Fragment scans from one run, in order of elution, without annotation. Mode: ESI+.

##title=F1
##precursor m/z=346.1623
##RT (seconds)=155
mass | int
:--- | :---
98.0640 | 8
101.0666 | 8
128.0726 | 7
129.1031 | 7
132.0865 | 7
136.0788 | 6
147.1157 | 7
168.0830 | 14
170.0626 | 6
176.0687 | 7
184.0780 | 26
185.0818 | 29
186.0905 | 21
187.0983 | 9
191.0796 | 7
198.0917 | 11
234.1202 | 10
246.1133 | 16
284.1266 | 55
285.1332 | 100
286.1382 | 19
346.1649 | 20

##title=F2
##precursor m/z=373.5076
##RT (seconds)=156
mass | int
:--- | :---
84.0501 | 8
110.0762 | 100
129.1049 | 12
130.0732 | 9
130.0905 | 8
132.0869 | 7
136.0782 | 31
147.1148 | 15
156.0802 | 10
159.0932 | 10
173.1334 | 6
197.1276 | 6
199.1112 | 8
207.0886 | 15
222.1064 | 8
244.1667 | 19
252.1064 | 20
266.1648 | 8
284.1718 | 15
291.1201 | 30
292.1118 | 10
309.1285 | 20

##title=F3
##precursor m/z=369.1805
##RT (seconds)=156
mass | int
:--- | :---
84.0489 | 19
102.0612 | 13
120.0833 | 45
128.0795 | 15
129.1044 | 14
139.0490 | 15
145.0996 | 100
147.1142 | 21
155.0865 | 14
158.0946 | 23
173.0968 | 40
175.1228 | 37
190.0994 | 24
200.0718 | 15
201.0903 | 22
217.0990 | 13
226.0857 | 13
234.1207 | 28
244.0930 | 35
305.1593 | 33
315.1278 | 15
328.1245 | 18

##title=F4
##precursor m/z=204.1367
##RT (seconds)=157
mass | int
:--- | :---
84.0860 | 29
86.1045 | 6
96.0467 | 6
103.0591 | 80
104.0626 | 9
110.0760 | 7
117.0628 | 7
118.0687 | 41
120.0842 | 100
121.0897 | 8
130.0880 | 24
131.0858 | 7
132.0802 | 9
140.1462 | 7
143.0775 | 9
144.0840 | 6
146.0607 | 19
146.9987 | 11
147.0786 | 6
155.0631 | 6
160.0742 | 7
170.0590 | 11

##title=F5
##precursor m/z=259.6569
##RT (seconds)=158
mass | int
:--- | :---
84.0852 | 4
97.0784 | 4
103.0582 | 20
109.0434 | 4
110.0763 | 10
112.0889 | 8
116.0713 | 8
120.0841 | 100
121.0876 | 13
129.1024 | 4
130.0992 | 13
132.0835 | 12
140.0836 | 6
144.0878 | 9
146.0620 | 5
147.1174 | 4
158.0915 | 11
159.0937 | 7
170.0567 | 5
175.1217 | 41
183.1178 | 5
185.1011 | 4

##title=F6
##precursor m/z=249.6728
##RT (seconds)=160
mass | int
:--- | :---
86.1018 | 24
87.1055 | 5
98.0645 | 9
103.0551 | 4
110.0776 | 13
115.0898 | 12
116.0758 | 16
123.0611 | 5
130.1015 | 10
140.0854 | 18
141.0754 | 4
143.0820 | 4
157.1006 | 4
158.0976 | 19
163.0137 | 4
175.1213 | 100
176.1198 | 16
185.0722 | 10
195.1099 | 6
203.9435 | 4
211.1364 | 4
213.1368 | 5

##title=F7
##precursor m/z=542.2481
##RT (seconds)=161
mass | int
:--- | :---
127.0467 | 13
129.1030 | 17
147.1163 | 45
195.0847 | 13
197.1362 | 16
211.1493 | 13
212.1030 | 17
217.1187 | 13
223.1084 | 100
224.1091 | 28
234.1491 | 13
248.1555 | 16
249.1596 | 14
251.1028 | 49
314.1708 | 13
315.1717 | 13
316.1343 | 12
342.2052 | 16
357.2214 | 17
373.1707 | 17
500.1862 | 15
542.2554 | 16

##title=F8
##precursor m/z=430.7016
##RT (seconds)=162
mass | int
:--- | :---
110.0754 | 100
129.1072 | 12
156.0833 | 10
175.1207 | 44
181.0636 | 21
181.1115 | 15
185.1670 | 11
199.0708 | 62
201.0903 | 13
209.1077 | 20
217.0829 | 15
218.1492 | 10
224.1015 | 11
240.1356 | 10
255.1115 | 12
257.1411 | 14
285.1311 | 20
287.1451 | 19
289.1597 | 30
296.1370 | 22
419.2095 | 10
430.7011 | 18

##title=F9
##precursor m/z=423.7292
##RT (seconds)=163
mass | int
:--- | :---
84.0868 | 9
102.0590 | 17
114.0593 | 17
120.0850 | 100
129.1044 | 66
136.0785 | 28
147.1154 | 19
158.0935 | 13
175.1199 | 20
191.1152 | 16
192.1243 | 9
201.1231 | 20
227.0686 | 9
230.1512 | 18
245.0748 | 10
248.1645 | 33
249.1600 | 13
255.1438 | 31
272.1725 | 10
343.2061 | 29
359.1141 | 13
376.2564 | 21

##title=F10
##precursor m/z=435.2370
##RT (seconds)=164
mass | int
:--- | :---
129.1063 | 8
140.0741 | 13
168.0694 | 9
169.0990 | 9
173.0936 | 7
173.1306 | 45
174.1341 | 10
183.1495 | 11
185.0940 | 15
201.1239 | 26
203.1034 | 100
204.1068 | 6
211.1463 | 13
226.1559 | 6
231.0976 | 58
233.1519 | 14
244.1644 | 42
313.1854 | 8
325.1880 | 24
341.1802 | 8
358.2067 | 16
396.2204 | 9

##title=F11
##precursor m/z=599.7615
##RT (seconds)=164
mass | int
:--- | :---
136.0778 | 100
147.1177 | 15
175.0720 | 8
182.0744 | 10
215.1368 | 9
234.1448 | 13
235.1431 | 25
263.1382 | 11
295.1306 | 9
320.1216 | 23
329.1495 | 10
348.1181 | 87
349.1191 | 25
350.1207 | 16
362.1977 | 16
366.1313 | 54
407.2113 | 8
422.1799 | 9
433.2377 | 19
437.2108 | 10
465.1947 | 10
597.2679 | 12

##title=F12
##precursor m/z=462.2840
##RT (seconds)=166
mass | int
:--- | :---
84.0859 | 11
86.1030 | 15
110.0749 | 10
128.0777 | 11
129.1067 | 27
167.0829 | 9
169.0975 | 9
173.1280 | 18
175.1174 | 18
185.0985 | 12
199.1822 | 100
200.1813 | 12
201.1194 | 10
202.1285 | 9
213.1344 | 10
213.1545 | 11
215.1381 | 9
227.1777 | 36
255.1472 | 12
290.1357 | 15
298.2113 | 13
348.1212 | 9

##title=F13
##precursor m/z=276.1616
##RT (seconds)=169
mass | int
:--- | :---
84.0870 | 24
103.0565 | 14
120.0838 | 97
129.1052 | 100
130.0914 | 41
136.0797 | 19
147.1139 | 32
162.0565 | 64
163.0568 | 14
164.0719 | 17
176.1080 | 71
186.0947 | 12
213.1241 | 12
218.9981 | 12
221.1276 | 24
233.9885 | 12
248.1627 | 31
249.1651 | 13
251.9965 | 20
254.0112 | 11
256.0505 | 19
276.1588 | 11

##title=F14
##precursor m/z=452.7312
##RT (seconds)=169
mass | int
:--- | :---
136.0775 | 13
147.1142 | 18
156.0715 | 15
162.0582 | 53
170.0946 | 15
173.1293 | 15
175.1212 | 19
187.1101 | 22
208.0618 | 100
215.1445 | 13
217.1238 | 18
231.1100 | 22
245.1877 | 14
246.0107 | 12
256.0459 | 14
267.1442 | 21
272.1674 | 19
282.0255 | 45
291.1630 | 16
300.0365 | 27
308.2034 | 13
434.2209 | 12

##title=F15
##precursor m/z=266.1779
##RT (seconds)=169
mass | int
:--- | :---
110.0760 | 9
120.0860 | 34
121.0787 | 10
130.0903 | 10
146.0637 | 13
147.1139 | 10
162.0580 | 100
164.0717 | 69
167.0845 | 14
175.1223 | 20
177.0572 | 9
200.0040 | 20
202.0165 | 14
208.0614 | 29
218.0154 | 10
220.0378 | 10
228.0530 | 13
236.0222 | 12
238.0378 | 43
246.0109 | 19
254.0350 | 25
256.0450 | 48

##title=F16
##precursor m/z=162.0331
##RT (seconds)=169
mass | int
:--- | :---
89.0439 | 20
90.0429 | 2
91.0616 | 5
106.0741 | 5
107.0537 | 10
116.0536 | 100
117.0367 | 5
117.0623 | 8
118.0315 | 2
119.0212 | 3
130.0770 | 2
132.0494 | 3
133.0596 | 7
134.0628 | 42
135.0660 | 3
143.0390 | 2
144.0470 | 81
145.0472 | 11
146.0628 | 17

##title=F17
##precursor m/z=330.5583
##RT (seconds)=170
mass | int
:--- | :---
134.0610 | 3
162.0570 | 100
163.0611 | 11
175.1206 | 2
187.1472 | 3
202.0197 | 4
208.0615 | 32
209.0664 | 4
220.0284 | 7
236.0252 | 3
238.0385 | 9
246.0072 | 13
254.0347 | 11
256.0486 | 18
264.0145 | 8
265.0234 | 3
282.0273 | 64
283.0329 | 4
300.0399 | 26
301.0426 | 5

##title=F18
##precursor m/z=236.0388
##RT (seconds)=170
mass | int
:--- | :---
116.0554 | 9
129.1053 | 5
130.0871 | 5
134.0629 | 15
143.0641 | 5
144.0471 | 14
146.0650 | 10
147.1151 | 6
159.0937 | 5
162.0571 | 100
163.0608 | 18
164.0738 | 24
175.0711 | 5
192.0331 | 5
192.1052 | 5
200.0016 | 6
202.0164 | 20
210.0486 | 8
220.0264 | 12
228.0119 | 12
228.0543 | 5
233.9870 | 7

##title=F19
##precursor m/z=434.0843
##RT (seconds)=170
mass | int
:--- | :---
129.1057 | 3
136.0767 | 2
149.0619 | 4
162.0573 | 43
163.0407 | 8
203.1069 | 3
208.0617 | 76
209.0650 | 11
210.0677 | 4
215.1385 | 2
230.0430 | 100
246.0095 | 6
264.0171 | 4
282.0293 | 26
283.0300 | 8
297.0764 | 6
300.0386 | 11
301.0440 | 4
309.0774 | 2
327.0828 | 3
427.0772 | 2

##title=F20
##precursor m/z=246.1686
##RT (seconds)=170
mass | int
:--- | :---
85.0340 | 13
110.0634 | 7
116.0539 | 15
117.0586 | 7
134.0633 | 11
144.0469 | 24
146.0636 | 13
156.0858 | 6
162.0576 | 100
163.0576 | 7
174.0226 | 13
184.0084 | 8
200.0052 | 13
202.0179 | 9
208.0265 | 6
210.0450 | 23
220.0295 | 15
228.0566 | 10
234.9505 | 6
236.0241 | 13
238.0412 | 21
239.0258 | 9

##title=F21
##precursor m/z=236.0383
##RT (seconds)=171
mass | int
:--- | :---
84.0862 | 7
86.1041 | 10
116.0554 | 10
130.0952 | 16
134.0636 | 27
144.0456 | 16
147.1151 | 10
160.0779 | 9
162.0570 | 100
163.0586 | 16
164.0739 | 12
170.0612 | 7
174.0297 | 7
184.0083 | 7
202.0216 | 13
207.0597 | 9
208.0306 | 10
210.0438 | 23
220.0314 | 16
226.0494 | 6
228.0541 | 8
233.9976 | 7

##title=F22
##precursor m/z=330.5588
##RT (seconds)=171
mass | int
:--- | :---
129.1025 | 5
130.0887 | 4
134.0626 | 5
158.0959 | 5
162.0578 | 100
163.0636 | 11
175.1191 | 8
187.1458 | 4
190.0529 | 7
208.0604 | 21
209.0623 | 4
210.0426 | 5
220.0261 | 6
228.0541 | 5
238.0433 | 5
246.0076 | 13
254.0341 | 7
256.0500 | 16
264.0163 | 18
282.0288 | 73
283.0330 | 5
300.0375 | 20

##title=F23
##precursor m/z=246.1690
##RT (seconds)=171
mass | int
:--- | :---
85.0356 | 7
116.0535 | 34
134.0651 | 31
144.0465 | 27
158.0899 | 8
162.0580 | 100
163.0618 | 16
172.0107 | 11
174.0242 | 11
184.0092 | 16
190.0173 | 9
192.0346 | 19
200.0021 | 21
202.0198 | 14
208.0312 | 22
210.0447 | 43
220.0264 | 13
226.0398 | 12
228.0561 | 19
236.0216 | 11
238.0397 | 35
239.0430 | 8

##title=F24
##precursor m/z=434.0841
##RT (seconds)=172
mass | int
:--- | :---
86.1031 | 3
110.0745 | 2
129.1051 | 3
162.0572 | 36
163.0594 | 5
185.1684 | 3
187.1070 | 3
190.0497 | 9
191.0540 | 3
208.0616 | 45
209.0672 | 6
213.0886 | 4
213.1638 | 3
215.1437 | 4
219.1313 | 3
230.0423 | 100
231.0413 | 3
264.0155 | 3
279.0678 | 2
282.0300 | 26
283.0294 | 2
300.0372 | 4

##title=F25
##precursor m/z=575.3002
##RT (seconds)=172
mass | int
:--- | :---
86.1030 | 6
175.1236 | 5
185.1268 | 6
185.1665 | 100
186.1686 | 8
189.0876 | 6
201.0942 | 8
201.1280 | 6
208.0624 | 15
213.1370 | 7
213.1610 | 60
215.1384 | 9
217.0821 | 6
234.1427 | 16
235.1605 | 5
243.1339 | 9
284.1348 | 6
300.1960 | 14
429.2159 | 6
432.2756 | 6
488.1645 | 6
573.3470 | 9

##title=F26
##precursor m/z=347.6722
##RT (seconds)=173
mass | int
:--- | :---
84.0855 | 10
110.0742 | 100
120.0865 | 17
129.1066 | 27
130.0674 | 37
130.0903 | 29
132.0805 | 14
136.0778 | 77
141.0685 | 16
147.1157 | 23
159.0932 | 58
162.0571 | 11
170.0590 | 22
193.0968 | 15
215.1431 | 18
234.1453 | 17
235.1075 | 34
249.0982 | 18
258.1007 | 16
267.1069 | 37
275.1217 | 10
296.1458 | 11

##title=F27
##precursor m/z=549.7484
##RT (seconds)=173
mass | int
:--- | :---
120.0842 | 7
136.0801 | 23
137.0832 | 8
156.0777 | 11
162.0616 | 24
163.0573 | 9
188.1083 | 7
197.1287 | 9
202.0868 | 8
208.0619 | 15
215.1405 | 8
223.1079 | 100
224.1119 | 10
228.1322 | 7
234.1453 | 9
243.1322 | 8
251.1005 | 36
272.1670 | 7
288.1204 | 9
301.1365 | 8
350.1716 | 10
373.1351 | 7

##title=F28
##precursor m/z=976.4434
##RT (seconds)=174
mass | int
:--- | :---
126.0579 | 2
157.1142 | 2
168.0765 | 2
204.0890 | 3
223.1527 | 1
244.1331 | 2
343.2071 | 3
371.2151 | 2
454.1403 | 2
455.1773 | 2
458.2368 | 5
476.2607 | 2
507.6926 | 2
574.2658 | 2
648.2152 | 2
668.2632 | 2
685.2883 | 2
705.2508 | 2
830.3620 | 2
959.4172 | 2
973.5452 | 2
976.4512 | 100

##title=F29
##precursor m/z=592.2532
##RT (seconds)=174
mass | int
:--- | :---
120.0853 | 83
129.0705 | 13
162.0555 | 7
191.1203 | 14
205.0984 | 18
217.0775 | 8
219.1163 | 20
231.1119 | 16
255.1401 | 8
272.1707 | 21
276.1325 | 100
277.1387 | 13
319.1757 | 20
343.2086 | 23
347.1707 | 43
348.1714 | 14
376.1999 | 8
458.2372 | 13
488.7277 | 28
489.2336 | 25
489.7291 | 12
573.2625 | 13

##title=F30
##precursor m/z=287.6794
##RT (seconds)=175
mass | int
:--- | :---
84.0886 | 22
86.1016 | 10
91.0617 | 16
100.0827 | 9
103.0596 | 23
110.0756 | 18
116.0716 | 9
120.0836 | 100
129.1050 | 19
130.0899 | 31
136.0778 | 61
138.0701 | 10
143.1200 | 18
147.1181 | 16
154.0915 | 11
175.1210 | 17
187.1471 | 11
193.0959 | 21
197.1291 | 10
206.1204 | 24
244.1648 | 12
286.1505 | 10

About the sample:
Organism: Mus musculus
Mass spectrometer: maXis 4G
Preparation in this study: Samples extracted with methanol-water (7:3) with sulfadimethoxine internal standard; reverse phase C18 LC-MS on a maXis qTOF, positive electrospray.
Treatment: PLT bile acid gavage
Material: colon
Extract: methanol-water (7:3)
Data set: Bile acids gavage experiment
